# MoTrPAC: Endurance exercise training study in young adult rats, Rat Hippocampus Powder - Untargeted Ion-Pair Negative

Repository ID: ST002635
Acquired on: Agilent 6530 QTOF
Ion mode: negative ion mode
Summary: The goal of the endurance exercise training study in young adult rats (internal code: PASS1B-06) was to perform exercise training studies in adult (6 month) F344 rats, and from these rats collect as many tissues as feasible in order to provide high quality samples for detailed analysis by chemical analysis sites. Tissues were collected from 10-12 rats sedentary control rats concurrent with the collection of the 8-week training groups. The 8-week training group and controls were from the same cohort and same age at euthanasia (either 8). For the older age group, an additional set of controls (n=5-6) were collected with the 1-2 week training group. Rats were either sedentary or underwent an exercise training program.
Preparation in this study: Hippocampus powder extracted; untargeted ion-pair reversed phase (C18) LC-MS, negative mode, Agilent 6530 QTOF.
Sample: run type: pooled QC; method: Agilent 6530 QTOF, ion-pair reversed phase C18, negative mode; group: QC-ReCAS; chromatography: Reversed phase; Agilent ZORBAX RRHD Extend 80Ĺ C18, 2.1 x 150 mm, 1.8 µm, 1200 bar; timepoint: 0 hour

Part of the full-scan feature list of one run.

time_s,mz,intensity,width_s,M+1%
61,675.016,6.3e3,4,-
61,593.014,6.2e3,3,-
61,914.995,3.7e3,4,-
61,463.007,3.4e3,7,-
61,545.009,3.2e3,9,-
61,1167.011,2.6e3,8,-
62,772.993,9.6e3,4,-
62,788.966,7.1e3,4,-
62,962.045,6.9e3,10,-
62,888.990,5.8e3,7,-
62,757.022,4.6e3,4,-
62,955.004,4.5e3,6,-
62,608.990,4.1e3,5,-
62,642.986,3.7e3,6,-
62,986.967,3.6e3,12,-
62,930.967,3.4e3,12,-
62,1012.968,3.4e3,12,-
62,904.967,3.3e3,12,-
62,1037.006,3.3e3,7,-
62,822.965,2.7e3,12,-
62,988.970,2.6e3,5,-
63,813.011,8.5e4,10,23
63,895.014,6.8e4,10,-
63,715.034,6.1e4,10,-
63,977.016,4.8e4,10,29
63,797.037,4.1e4,11,-
63,1059.018,3.0e4,10,33
63,1043.044,1.3e4,10,-
63,634.035,1.0e4,11,36
63,1142.019,7.7e3,10,-
63,1115.995,4.9e3,8,-
63,717.037,4.6e3,6,-
63,970.993,4.2e3,7,35
63,627.012,4.0e3,5,-
63,995.994,3.9e3,10,-
63,799.040,3.8e3,6,-
63,1165.982,3.6e3,8,-
63,1068.972,3.5e3,13,-
63,1180.960,3.3e3,11,94
63,1134.989,3.2e3,9,-
63,1067.003,3.1e3,8,-
63,1125.482,2.9e3,4,-
63,652.009,2.8e3,10,-
63,404.002,2.8e3,10,-
63,1149.984,2.6e3,6,-
64,731.009,1.1e5,10,-
64,567.004,8.1e4,10,-
64,551.030,5.7e4,12,15
64,387.024,3.6e4,11,-
64,747.986,2.1e4,10,-
64,650.010,1.9e4,11,-
64,993.994,1.7e4,12,-
64,569.005,8.5e3,10,-
64,486.004,6.7e3,10,-
64,470.031,5.8e3,11,-
64,487.001,4.6e3,10,-
64,791.015,4.3e3,7,-
64,735.089,3.4e3,8,-
64,599.955,3.3e3,11,-
64,1173.476,2.7e3,8,68
65,828.985,8.5e4,10,25
65,762.957,4.9e4,11,23
65,1156.996,2.7e4,9,-
65,1188.944,2.2e4,9,35
65,1123.974,5.9e3,8,75
65,516.949,5.3e3,10,-
65,1131.972,4.8e3,9,75
65,1041.976,4.3e3,9,64
65,59.015,3.5e3,12,-
65,1098.956,3.4e3,7,75
65,951.988,3.0e3,8,-
65,974.885,2.6e3,6,-
65,1189.449,2.6e3,8,-
65,915.068,2.5e3,6,-
66,664.980,8.1e4,11,20
66,910.988,7.7e4,10,25
66,844.959,5.6e4,9,23
66,926.962,5.5e4,10,31
66,1008.964,5.4e4,10,32
66,582.977,5.3e4,10,17
66,1090.967,4.2e4,10,31
66,1074.993,4.1e4,10,31
66,680.954,4.0e4,9,17
66,1172.969,3.1e4,10,35
66,1024.939,3.0e4,8,30
66,942.936,2.9e4,8,28
66,1106.941,2.5e4,9,40
66,860.933,2.4e4,9,23
66,778.930,2.0e4,9,23
66,500.975,1.9e4,10,17
66,1040.912,1.3e4,8,32
66,1122.915,1.3e4,6,-
66,696.928,1.1e4,9,21
66,958.910,1.0e4,7,30
66,1189.948,9.5e3,9,96
66,876.907,7.2e3,8,25
66,1124.915,6.2e3,7,28
66,1138.890,4.7e3,6,-
66,614.925,4.6e3,9,-
66,1082.981,4.4e3,10,67
66,794.905,4.3e3,9,-
66,1049.967,4.2e3,7,-
66,1139.958,4.1e3,9,-
66,1056.888,3.6e3,5,-
66,817.092,3.3e3,8,-
66,1124.483,3.3e3,9,-
66,1000.979,3.3e3,6,67
66,1181.461,3.1e3,9,101
66,1057.953,2.9e3,10,-
66,959.973,2.8e3,6,65
66,1016.956,2.8e3,7,69
66,1147.948,2.7e3,7,-
66,404.998,2.7e3,8,-
66,1091.470,2.6e3,8,-
66,796.906,2.6e3,6,-
66,985.001,2.5e3,11,-
67,746.983,9.4e4,11,-
67,992.990,5.8e4,10,-
67,141.017,2.7e4,13,8
67,402.998,2.1e4,11,-
67,598.951,2.0e4,9,-
67,748.983,1.9e4,10,21
67,223.019,8.8e3,12,-
67,418.972,7.5e3,10,-
67,1025.995,5.0e3,7,-
67,1164.982,4.2e3,9,71
67,833.066,4.1e3,7,24
67,667.983,3.3e3,10,-
67,653.087,2.9e3,8,-
67,931.041,2.9e3,6,-
67,1013.041,2.5e3,7,-
68,649.006,1.1e5,11,-
68,633.033,6.2e4,12,-
68,485.001,3.8e4,11,-
68,469.027,3.7e4,11,-
68,305.022,2.6e4,11,12
68,716.038,1.4e4,10,-
68,651.007,1.3e4,9,-
68,568.007,1.3e4,10,-
68,763.088,3.6e3,6,-
68,845.088,3.3e3,6,-
69,879.040,2.7e4,10,-
69,732.012,2.4e4,10,54
69,961.041,2.0e4,10,-
69,896.017,1.7e4,9,64
69,994.990,1.3e4,10,-
69,798.040,1.0e4,10,-
69,320.996,8.6e3,10,-
69,979.016,8.5e3,11,-
69,600.951,5.4e3,11,-
69,1033.991,3.7e3,10,-
69,1198.497,3.4e3,8,-
69,1149.003,3.2e3,9,-
69,1084.962,3.0e3,12,-
69,1083.976,2.8e3,8,-
69,1043.478,2.5e3,8,-
70,1034.982,1.5e4,4,28
70,952.978,1.3e4,4,26
70,1116.984,1.2e4,5,26
70,937.004,1.1e4,4,34
70,1050.956,1.0e4,4,40
70,968.953,9.4e3,4,33
70,1019.006,9.3e3,4,-
70,1132.962,8.8e3,5,41
70,1101.006,7.6e3,4,-
70,1148.933,5.3e3,11,-
70,984.928,4.5e3,5,-
70,1183.001,4.4e3,5,-
70,1003.033,3.4e3,4,-
70,1176.971,2.5e3,12,-
71,870.975,1.6e4,5,21
71,772.998,1.5e4,5,25
71,788.973,1.5e4,4,16
71,690.996,1.5e4,4,19
71,855.001,1.4e4,5,19
71,706.970,1.2e4,5,-
71,608.994,9.5e3,4,-
71,886.949,8.9e3,5,-
71,804.946,8.6e3,5,-
71,624.967,7.5e3,5,-
71,675.023,7.5e3,5,-
71,757.024,7.2e3,5,21
71,839.027,6.8e3,5,-
71,593.020,6.5e3,5,-
71,526.990,6.3e3,4,-
71,1066.930,5.7e3,6,-
71,511.017,5.7e3,5,-
71,722.941,5.0e3,5,-
71,921.031,4.8e3,4,-
71,1152.969,3.8e3,4,54
71,640.941,3.6e3,3,-
71,759.040,3.5e3,4,-
71,963.016,3.5e3,5,-
71,1070.973,2.7e3,4,62
71,1082.902,2.7e3,4,-
71,1086.959,2.6e3,4,-
71,1062.985,2.5e3,4,-
71,1192.951,2.5e3,11,100
75,638.212,4.5e3,4,-
75,402.164,3.5e3,4,-
